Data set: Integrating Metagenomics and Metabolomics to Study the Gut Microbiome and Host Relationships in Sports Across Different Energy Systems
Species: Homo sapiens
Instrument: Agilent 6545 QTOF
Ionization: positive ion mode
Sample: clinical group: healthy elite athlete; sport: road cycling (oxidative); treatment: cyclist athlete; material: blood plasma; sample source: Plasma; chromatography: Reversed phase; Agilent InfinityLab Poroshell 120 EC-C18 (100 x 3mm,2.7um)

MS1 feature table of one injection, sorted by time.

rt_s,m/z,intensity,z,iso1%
929,541.389,1.5e3,-,-
929,864.483,1.4e3,-,-
930,554.177,6.6e3,1,48
930,739.516,6.2e3,-,-
930,705.527,4.9e3,-,-
930,281.051,4.7e3,-,-
930,264.269,3.4e3,-,-
931,391.343,6.8e3,-,-
931,347.316,5.4e3,-,-
931,184.099,4.5e3,-,-
931,408.369,3.5e3,-,-
931,758.020,1.6e3,-,-
932,825.483,7.7e3,-,-
932,95.086,3.1e3,-,-
932,826.563,2.2e3,-,-
932,105.070,2.1e3,-,-
932,719.540,2.1e3,-,-
932,371.245,1.7e3,-,-
932,816.699,1.6e3,-,-
932,502.396,1.4e3,-,-
933,521.421,6.6e3,-,-
933,282.222,2.7e3,-,-
933,778.576,2.6e3,-,-
933,560.408,1.8e3,-,-
933,198.186,1.7e3,-,-
933,801.487,1.7e3,-,-
933,826.550,1.6e3,-,-
933,587.457,1.5e3,-,-
933,82.938,1.5e3,-,-
934,468.420,4.8e3,1,48
934,766.533,4.6e3,-,-
934,719.577,3.8e3,-,-
934,431.387,3.3e3,-,-
934,505.260,2.0e3,-,-
934,815.575,1.8e3,-,-
934,102.092,1.8e3,-,-
934,533.385,1.6e3,-,-
934,393.321,1.5e3,-,-
934,878.475,1.4e3,-,-
934,855.583,1.4e3,-,-
934,503.376,1.4e3,-,-
935,717.590,3.9e3,-,-
935,805.501,3.0e3,-,-
935,773.654,2.7e3,-,-
935,405.373,2.0e3,-,-
935,133.101,1.7e3,-,-
935,844.573,1.7e3,-,-
935,776.604,1.7e3,-,-
936,223.063,6.5e3,-,-
936,59.049,4.3e3,-,-
936,770.521,2.4e3,-,-
936,563.428,2.2e3,-,-
936,104.107,2.0e3,-,-
936,907.496,1.7e3,-,-
936,856.633,1.4e3,-,-
937,125.000,6.9e3,-,-
937,447.347,5.9e3,-,-
937,223.169,2.1e3,-,-
937,309.280,1.9e3,-,-
937,149.059,1.6e3,-,-
938,801.680,1.9e3,-,-
938,550.630,1.9e3,-,-
938,735.615,1.6e3,-,-
938,475.379,1.4e3,-,-
938,496.341,1.4e3,-,-
938,776.642,1.3e3,-,-
939,835.661,4.9e3,-,-
939,262.253,2.1e3,-,-
939,861.530,2.1e3,-,-
939,122.054,1.9e3,-,-
939,451.377,1.6e3,-,-
939,774.657,1.6e3,-,-
940,821.589,4.8e3,-,-
940,720.586,2.8e3,-,-
940,841.455,2.1e3,-,-
940,121.072,1.7e3,-,-
940,850.615,1.7e3,-,-
940,449.361,1.7e3,-,-
940,536.165,1.5e3,-,-
941,816.636,2.6e3,-,-
941,619.491,2.0e3,-,-
941,785.488,1.8e3,-,-
941,841.485,1.8e3,-,-
941,757.679,1.8e3,-,-
941,828.681,1.5e3,-,-
941,719.601,1.4e3,-,-
942,742.656,1.9e3,-,-
942,842.493,1.6e3,-,-
943,352.340,1.8e3,-,-
943,777.581,1.8e3,-,-
943,800.036,1.3e3,-,-
944,929.482,2.3e3,-,-
944,732.672,2.0e3,-,-
944,298.380,1.9e3,-,-
944,865.488,1.5e3,-,-
944,826.515,1.4e3,-,-
945,501.394,2.5e3,-,-
945,334.311,2.2e3,-,-
945,818.648,1.7e3,-,-
946,563.427,2.0e3,-,-
947,828.606,4.2e3,-,-
947,177.112,2.0e3,-,-
947,825.657,1.7e3,-,-
947,763.648,1.5e3,-,-
947,888.529,1.5e3,-,-
948,836.670,3.3e3,-,-
948,748.580,2.4e3,-,-
948,163.148,2.2e3,-,-
948,854.625,1.4e3,-,-
949,415.358,9.2e3,-,-
949,757.621,8.6e3,-,-
949,430.383,7.7e3,-,-
949,451.379,7.4e3,-,-
949,291.232,4.8e3,-,-
949,379.285,4.7e3,-,-
949,405.373,4.6e3,-,-
950,881.530,1.6e3,-,-
951,69.070,3.2e3,-,-
951,746.658,2.0e3,-,-
951,133.101,2.0e3,-,-
951,758.021,1.7e3,-,-
952,240.233,3.9e3,-,-
952,385.351,3.9e3,-,-
952,114.092,3.4e3,-,-
952,170.154,3.3e3,-,-
952,149.132,2.8e3,-,-
952,135.117,2.7e3,-,-
952,105.070,2.3e3,-,-
952,296.295,2.1e3,-,-
952,505.424,1.7e3,-,-
952,520.437,1.5e3,-,-
953,360.325,8.5e3,-,-
953,778.572,4.0e3,-,-
953,184.088,3.9e3,-,-
953,391.357,3.5e3,-,-
953,577.387,2.5e3,-,-
953,123.117,2.4e3,-,-
953,97.101,2.3e3,-,-
953,899.497,2.1e3,1,62
953,844.572,2.1e3,-,-
953,153.128,1.7e3,-,-
953,392.361,1.7e3,-,-
953,485.400,1.5e3,-,-
953,842.488,1.5e3,-,-
954,395.221,9.8e3,-,-
954,797.586,9.5e3,-,-
954,753.587,8.4e3,1,48
954,860.499,8.3e3,-,-
954,833.648,8.2e3,-,-
954,1070.732,7.3e3,1,62
954,441.298,5.9e3,-,-
954,397.217,4.4e3,-,-
954,697.527,4.3e3,-,-
954,800.540,4.2e3,-,-
954,420.320,4.2e3,-,-
954,753.525,4.0e3,-,-
954,740.521,3.9e3,-,-
954,844.617,3.6e3,-,-
954,822.596,3.4e3,-,-
954,203.143,3.1e3,-,-
954,850.467,2.9e3,-,-
954,840.590,2.8e3,-,-
954,586.422,2.5e3,-,-
954,861.617,2.3e3,-,-
954,372.294,2.2e3,-,-
954,770.511,2.1e3,-,-
954,739.572,2.1e3,-,-
954,540.439,2.1e3,-,-
954,865.526,2.0e3,-,-
954,851.570,1.9e3,-,-
954,127.148,1.8e3,-,-
954,849.655,1.7e3,-,-
954,496.340,1.6e3,-,-
954,825.611,1.5e3,-,-
954,905.476,1.4e3,-,-
955,696.652,9.4e3,1,56
955,862.500,3.8e3,1,62
955,928.479,3.5e3,-,-
955,842.603,3.0e3,-,-
955,852.467,2.2e3,-,-
955,634.478,1.5e3,-,-
955,846.586,1.5e3,-,-
956,789.664,4.8e3,1,49
956,156.138,4.1e3,-,-
956,198.186,3.4e3,-,-
956,822.484,3.4e3,-,-
956,303.306,3.4e3,-,-
956,361.327,3.4e3,-,-
956,212.201,3.4e3,-,-
956,184.170,3.3e3,-,-
956,268.264,3.2e3,-,-
956,254.249,3.1e3,-,-
956,282.280,3.1e3,-,-
956,226.217,2.9e3,-,-
956,100.076,2.2e3,-,-
956,111.117,2.1e3,-,-
956,750.576,1.9e3,-,-
956,575.503,1.6e3,-,-
957,403.359,2.5e3,-,-
957,920.468,2.4e3,-,-
957,281.051,2.1e3,-,-
959,557.456,6.2e3,1,44
959,109.101,5.5e3,-,-
959,119.086,2.3e3,-,-
959,177.112,2.1e3,-,-
959,592.466,2.0e3,-,-
959,111.081,1.5e3,-,-
960,474.314,9.2e3,1,26
960,612.558,5.1e3,1,41
960,207.175,4.4e3,-,-
960,299.259,3.7e3,-,-
960,317.269,3.6e3,-,-
960,478.332,2.1e3,-,-
960,772.519,1.8e3,-,-
960,971.242,1.3e3,-,-
962,537.415,3.4e3,-,-
963,614.599,4.3e3,-,-
963,700.524,4.2e3,-,-
963,748.611,2.3e3,-,-
963,635.484,2.1e3,-,-
963,675.508,1.6e3,-,-
963,185.117,1.6e3,-,-
964,823.640,2.8e3,-,-
964,698.657,1.7e3,-,-
965,284.295,9.0e3,-,-
965,433.368,7.3e3,-,-
965,577.483,7.0e3,1,47
965,415.357,3.7e3,-,-
965,293.175,2.1e3,-,-
966,523.436,7.1e3,-,-
966,656.495,4.3e3,-,-
966,778.574,4.0e3,-,-
966,150.027,3.1e3,-,-
966,848.650,2.8e3,1,68
966,493.387,2.5e3,-,-
966,477.395,2.4e3,-,-
966,579.498,2.4e3,-,-
966,998.289,2.2e3,1,96
966,139.112,2.1e3,-,-
966,617.473,1.8e3,-,-
966,738.546,1.7e3,-,-
966,680.482,1.6e3,-,-
966,503.378,1.5e3,-,-
967,838.632,9.2e3,1,54
967,816.623,8.8e3,-,-
967,753.586,7.3e3,1,68
967,789.560,6.3e3,-,-
967,860.615,6.0e3,1,50
967,850.566,5.7e3,1,43
967,750.544,5.7e3,-,-
967,740.556,5.5e3,-,-
967,752.559,5.4e3,-,-
967,821.530,5.1e3,-,-
967,775.604,5.0e3,-,-
967,447.347,5.0e3,-,-
967,697.527,4.9e3,-,-
967,799.667,4.8e3,1,62
967,1096.747,4.6e3,1,75
967,741.559,4.6e3,-,-
967,441.299,4.3e3,-,-
967,739.519,4.3e3,-,-
967,265.253,4.2e3,-,-
967,842.601,4.2e3,-,-
967,779.602,4.1e3,-,-
967,826.565,4.0e3,1,50
967,844.619,3.8e3,1,50
967,824.613,3.6e3,-,-
967,855.574,3.5e3,-,-
967,872.554,2.9e3,-,-
967,840.589,2.9e3,-,-
967,721.480,2.7e3,-,-
967,823.605,2.7e3,-,-
967,850.466,2.6e3,-,-
967,628.377,2.6e3,-,-
967,283.264,2.5e3,-,-
967,846.635,2.4e3,-,-
967,850.667,2.3e3,-,-
967,850.610,2.3e3,-,-
967,771.516,2.0e3,-,-
967,372.292,1.9e3,-,-
967,880.581,1.8e3,-,-
967,371.102,1.8e3,-,-
967,515.373,1.7e3,-,-
967,533.456,1.7e3,-,-
967,613.446,1.7e3,-,-
967,561.489,1.7e3,-,-
967,960.421,1.7e3,-,-
967,938.649,1.4e3,-,-
968,822.635,5.6e3,-,-
968,575.468,5.3e3,-,-
968,593.478,4.7e3,-,-
968,615.458,4.6e3,1,45
968,819.571,3.8e3,-,-
968,743.537,3.5e3,-,-
968,391.357,2.6e3,-,-
968,678.562,1.8e3,-,-
968,776.516,1.7e3,-,-
968,838.508,1.7e3,-,-
968,256.300,1.4e3,-,-
969,717.559,2.6e3,-,-
970,612.470,5.7e3,1,38
970,405.372,3.4e3,-,-
970,707.590,2.1e3,-,-
970,212.238,1.9e3,-,-
970,776.607,1.7e3,-,-
970,612.505,1.7e3,-,-
970,826.626,1.6e3,-,-
970,839.671,1.5e3,-,-
970,631.484,1.5e3,-,-
971,800.613,3.8e3,-,-
971,402.358,1.8e3,-,-
971,744.709,1.3e3,-,-
972,645.468,5.1e3,2,78
972,184.087,3.7e3,-,-
972,277.216,2.2e3,-,-
972,80.940,2.1e3,-,-
972,898.608,1.7e3,-,-
973,535.400,5.3e3,1,53
973,667.645,2.3e3,-,-
974,299.258,3.9e3,-,-
974,263.237,3.5e3,-,-
974,253.253,3.0e3,-,-
974,823.514,2.8e3,-,-
975,590.453,6.7e3,-,-
975,568.444,5.6e3,-,-
975,391.344,3.0e3,-,-
975,816.635,2.9e3,-,-
975,539.431,2.0e3,-,-
975,775.633,1.8e3,-,-
975,122.054,1.8e3,-,-
975,540.442,1.4e3,-,-
975,339.380,1.3e3,-,-
976,159.065,9.6e3,-,-
976,523.325,5.0e3,-,-
976,441.322,4.1e3,-,-
976,666.641,3.7e3,-,-
976,57.070,3.7e3,-,-
976,85.101,2.0e3,-,-
976,720.554,1.8e3,-,-
977,495.405,7.9e3,-,-
977,677.560,4.1e3,-,-
977,477.395,3.4e3,-,-
977,62.929,2.3e3,-,-
977,847.547,1.7e3,-,-
977,522.424,1.6e3,-,-
977,270.333,1.6e3,-,-
977,964.438,1.5e3,-,-
978,524.417,6.7e3,-,-
978,523.436,6.0e3,1,54
978,309.280,5.9e3,-,-
978,133.086,3.9e3,-,-
978,601.476,3.3e3,-,-
978,552.198,2.4e3,-,-
978,408.369,1.7e3,-,-
978,779.575,1.5e3,-,-
979,642.630,5.0e3,1,58
979,751.550,3.2e3,-,-
979,576.471,2.6e3,-,-
979,743.624,2.4e3,-,-
979,593.438,1.9e3,-,-
979,658.525,1.9e3,-,-
979,849.655,1.7e3,-,-
979,866.527,1.6e3,-,-
980,284.295,8.2e3,-,-
980,897.455,3.4e3,-,-
980,89.060,3.3e3,-,-
980,776.577,2.4e3,1,63
980,594.482,2.1e3,-,-
981,757.590,4.0e3,-,-
981,570.915,2.5e3,2,79
981,933.513,2.0e3,-,-
981,332.352,1.5e3,-,-
981,883.977,1.5e3,-,-
981,820.676,1.3e3,-,-
982,503.410,3.3e3,-,-
982,816.646,2.5e3,-,-
982,600.470,1.9e3,-,-
982,805.609,1.8e3,-,-
983,480.391,6.1e3,1,34
983,548.901,4.5e3,2,62
983,771.650,2.7e3,-,-
983,748.612,1.8e3,-,-
983,369.429,1.8e3,-,-
983,851.667,1.4e3,-,-
983,921.472,1.4e3,-,-
984,1096.794,3.8e3,1,67
984,742.619,3.3e3,-,-
984,741.555,2.2e3,-,-
984,558.460,2.1e3,-,-
984,177.112,1.7e3,-,-
984,577.127,1.3e3,-,-
985,372.294,3.6e3,-,-
985,748.531,1.9e3,-,-
986,360.363,4.5e3,-,-
986,1052.768,4.3e3,-,-
986,816.702,1.5e3,-,-
987,773.625,5.4e3,-,-
987,850.252,3.9e3,-,-
987,526.887,3.1e3,2,72
987,116.972,2.3e3,-,-
